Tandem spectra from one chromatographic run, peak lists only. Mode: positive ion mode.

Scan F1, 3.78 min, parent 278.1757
mz: 191.0638 233.1148 218.0898 117.0392 205.0807 105.0376 91.0195 155.0601 179.0621 204.0724 178.0548 278.1765 203.0650 192.0694
Abund: 100 75 71 68 57 55 44 39 38 36 33 32 31 25

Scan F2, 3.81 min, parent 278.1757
mz: 191.0640 233.1144 117.0392 218.0898 105.0377 205.0805 91.0194 155.0601 179.0619 204.0725 278.1765 203.0651 178.0548 192.0700
Abund: 100 76 70 69 60 60 46 41 36 33 33 32 30 25

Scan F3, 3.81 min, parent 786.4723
mz: 231.1524 441.3014 211.1245 183.1272 86.0608 393.2417 478.2610 421.2379 566.3163 324.2167 614.8456 566.8194 280.1518 615.3463
Abund: 100 60 52 46 44 41 39 32 28 25 24 23 21 21

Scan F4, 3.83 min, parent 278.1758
mz: 191.0639 117.0390 233.1145 218.0900 205.0806 105.0374 91.0197 203.0649 179.0623 155.0600 204.0721 178.0551 278.1761 192.0691
Abund: 100 76 76 73 60 57 54 43 40 39 37 34 30 28

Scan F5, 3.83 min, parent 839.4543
mz: 508.2736 409.2013 583.3230 607.3439 381.2050 489.2346 509.2764 227.0840 480.2776 169.1093 584.3266 410.2047 310.1277 263.1265
Abund: 100 76 48 41 30 28 28 22 22 20 19 18 17 15

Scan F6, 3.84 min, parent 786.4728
mz: 231.1520 189.0655 86.0613 211.1244 183.1273 441.3007 393.2430 360.1820 478.2607 263.1231 229.1380 421.2372 324.2170 70.0263
Abund: 100 75 71 68 63 49 43 43 42 33 32 32 30 29

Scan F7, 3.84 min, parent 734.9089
mz: 189.0653 583.3237 86.0611 263.1251 227.0845 190.0680 680.4000 120.0505 86.0243 455.2612 584.3235 150.0325 171.0528 342.1727
Abund: 100 16 16 13 10 9 9 8 8 8 7 6 6 6

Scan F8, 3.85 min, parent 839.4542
mz: 508.2735 409.2016 583.3225 607.3447 381.2050 489.2331 509.2762 480.2786 169.1098 227.0844 410.2053 310.1268 584.3251 263.1257
Abund: 100 88 51 40 38 34 32 27 25 25 22 21 19 15

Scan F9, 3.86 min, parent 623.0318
mz: 540.0034 623.0319 477.9851 558.0142 189.0649 475.9893 393.9630 455.9813 413.9699 415.9655 331.9433 541.0057 351.9508 171.0527
Abund: 100 94 38 34 23 23 21 17 15 14 12 11 9 6

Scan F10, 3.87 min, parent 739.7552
mz: 583.3236 189.0644 263.1245 227.0856 86.0604 70.0268 150.0316 183.1263 342.1696 120.0507 455.2614 489.2348 199.0878 584.3274
Abund: 100 88 67 66 40 37 37 36 34 33 33 32 30 29

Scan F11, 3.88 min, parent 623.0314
mz: 540.0037 623.0312 477.9863 558.0159 393.9635 475.9901 455.9829 189.0650 413.9708 415.9656 331.9424 541.0077 351.9508 289.9314
Abund: 100 88 36 31 23 23 21 20 15 13 11 9 8 7

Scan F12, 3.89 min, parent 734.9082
mz: 189.0652 86.0609 644.0121 120.0502 263.1247 171.0534 190.0685 680.3989 583.3222 227.0837 86.0242 70.0263 129.0728 188.0812
Abund: 100 15 12 12 11 10 10 9 8 7 7 7 6 6

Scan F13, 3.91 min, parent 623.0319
mz: 540.0042 623.0321 477.9852 558.0153 393.9637 475.9894 455.9829 413.9695 331.9430 415.9661 541.0070 189.0647 351.9497 289.9306
Abund: 100 87 38 31 25 23 21 16 14 13 11 10 9 7

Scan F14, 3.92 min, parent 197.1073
mz: 154.0476 197.1072 124.0826 70.0267 98.0267 169.1109 153.0402 72.0426 100.0417 98.9410 155.0525 180.0784 71.0294 137.0432
Abund: 100 56 52 50 27 20 18 18 14 12 11 9 8 7

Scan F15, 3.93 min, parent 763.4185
mz: 189.0651 86.0606 120.0504 263.1237 360.1838 171.0528 229.1364 70.0262 86.0243 183.1269 155.0549 190.0680 226.0999 227.0855
Abund: 100 19 17 16 16 13 12 10 9 9 8 8 7 7

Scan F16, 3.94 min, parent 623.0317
mz: 540.0040 623.0313 477.9847 558.0149 393.9624 475.9897 455.9827 413.9705 415.9665 331.9433 189.0649 541.0046 351.9507 289.9300
Abund: 100 87 36 34 24 23 20 16 14 12 10 10 9 8

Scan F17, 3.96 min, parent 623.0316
mz: 540.0038 623.0312 477.9858 558.0148 393.9626 475.9895 189.0651 455.9819 415.9663 413.9708 331.9426 541.0072 351.9494 289.9304
Abund: 100 90 40 37 25 25 23 21 15 14 13 10 9 8

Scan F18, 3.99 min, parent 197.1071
mz: 154.0478 98.0268 124.0825 70.0266 169.1084 197.1068 153.0398 98.9418 137.0414 92.9865 111.9961 100.0429 72.0420 71.0302
Abund: 100 69 56 51 48 39 24 16 11 9 8 7 6 6

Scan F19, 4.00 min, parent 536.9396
mz: 263.1235 169.1093 70.0262 129.0726 226.1365 84.0450 264.1261 326.1579 86.0616 245.1113 120.0507 136.0471 389.1807 197.1066
Abund: 100 38 35 33 32 28 25 24 24 23 22 21 20 19

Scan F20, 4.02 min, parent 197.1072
mz: 154.0477 70.0264 98.0264 197.1065 124.0819 169.1092 72.0429 153.0414 98.9417 141.1097 130.9708 100.0432 137.0422 155.0538
Abund: 100 40 36 35 28 23 19 17 15 9 8 7 6 6

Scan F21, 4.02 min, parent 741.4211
mz: 283.0938 380.1521 255.0967 493.2413 381.1546 284.0974 227.0987 465.2444 494.2423 256.1002 183.1270 263.1235 171.0536 231.1534
Abund: 100 92 52 25 24 21 10 9 8 8 6 6 6 6

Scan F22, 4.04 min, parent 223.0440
mz: 208.9912 190.9793 207.0119 209.9920 210.9865 169.0094 208.0114 196.9547 191.9784 214.9667 132.9850 130.9706 73.0085 150.9966
Abund: 100 64 56 16 10 9 7 7 7 6 6 5 5 5

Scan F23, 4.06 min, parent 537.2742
mz: 263.1243 120.0508 129.0735 226.1365 70.0263 136.0475 84.0447 86.0608 326.1602 169.1093 240.1136 264.1272 535.3179 171.0541
Abund: 100 40 38 36 34 29 25 22 22 21 21 20 20 16

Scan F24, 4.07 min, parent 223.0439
mz: 208.9913 207.0124 190.9783 169.0102 209.9927 191.9798 208.0113 192.9784 214.9686 210.9899 188.9991 150.9984 167.0307 154.9931
Abund: 100 66 57 16 11 10 9 7 7 6 6 6 4 4

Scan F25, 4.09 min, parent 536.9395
mz: 263.1235 129.0728 226.1350 120.0509 70.0266 136.0471 84.0454 169.1097 116.0392 197.1060 389.1809 326.1582 240.1146 535.3156
Abund: 100 34 30 29 28 27 27 25 18 17 15 15 15 14

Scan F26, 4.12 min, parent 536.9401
mz: 263.1234 129.0727 169.1097 226.1361 70.0263 217.1137 84.0450 389.1733 110.0390 245.1126 136.0479 120.0505 326.1576 197.1090
Abund: 100 43 28 24 24 20 20 19 19 19 19 18 15 14

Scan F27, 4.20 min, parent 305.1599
mz: 113.0286 261.1293 183.0514 305.1629 248.1212 114.0318 130.9725 208.1239 110.0406 148.9849 115.0550 165.1132 262.1369 124.9619
Abund: 100 8 8 7 7 5 4 4 4 3 3 3 3 3

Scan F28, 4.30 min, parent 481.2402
mz: 310.1794 249.1069 241.1163 269.1129 221.1094 153.0397 311.1817 213.1191 250.1103 270.1165 338.1750 184.0892 242.1194 453.2454
Abund: 100 64 49 46 39 31 25 22 12 12 11 11 11 8

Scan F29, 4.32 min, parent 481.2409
mz: 310.1798 249.1075 269.1126 241.1168 221.1092 213.1183 153.0404 311.1838 338.1748 250.1095 270.1166 242.1193 184.0896 453.2457
Abund: 100 58 52 51 28 27 23 21 17 13 12 11 10 8

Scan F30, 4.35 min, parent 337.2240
mz: 335.2074 337.2215 110.0399 319.2182 317.2004 148.9847 129.0736 93.0354 120.0501 147.0857 205.0187 84.0442 220.0813 229.0901
Abund: 100 41 16 15 8 7 7 6 6 6 5 5 5 5

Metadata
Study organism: Skin microbe isolates
Acquired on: impact HD
This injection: extract: SPE HLB, 100% MeOH elution; medium: TSB; material: culture extract of skin isolate; setting: human skin isolate
Project: Human Skin Microbiome Isolates
